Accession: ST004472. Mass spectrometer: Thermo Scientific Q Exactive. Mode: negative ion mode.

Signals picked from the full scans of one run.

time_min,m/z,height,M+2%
13.83,224.165,4.8e5,-
13.83,261.049,4.4e5,-
13.83,410.002,3.9e5,-
13.83,297.060,3.5e5,-
13.83,295.994,3.4e5,-
13.83,268.947,3.4e5,-
13.83,137.035,3.1e5,-
13.83,155.059,2.9e5,-
13.83,479.965,2.8e5,-
13.83,136.051,2.1e5,-
13.83,247.093,1.9e5,-
13.83,337.945,1.9e5,-
13.83,258.038,1.9e5,-
13.83,353.077,1.8e5,-
13.83,288.059,1.5e5,-
13.83,239.968,1.2e5,-
13.83,444.007,1.2e5,-
13.83,168.066,1.1e5,-
13.86,114.980,7.1e5,-
13.86,359.043,6.3e5,-
13.86,272.065,5.4e5,-
13.86,172.001,4.4e5,-
13.86,243.038,4.1e5,-
13.86,112.937,4.0e5,-
13.86,379.144,2.6e5,-
13.86,169.986,2.6e5,-
13.86,204.986,2.3e5,-
13.86,203.067,1.6e5,-
13.89,216.028,8.6e5,9
13.89,365.940,4.1e5,-
13.89,299.989,2.8e5,-
13.89,397.966,2.8e5,-
13.89,370.042,2.4e5,-
13.89,301.947,2.0e5,-
13.89,440.047,1.4e5,-
13.89,285.049,1.3e5,-
13.89,285.085,1.1e5,-
13.91,252.039,7.2e5,-
13.91,110.985,6.0e5,-
13.91,302.533,4.5e5,-
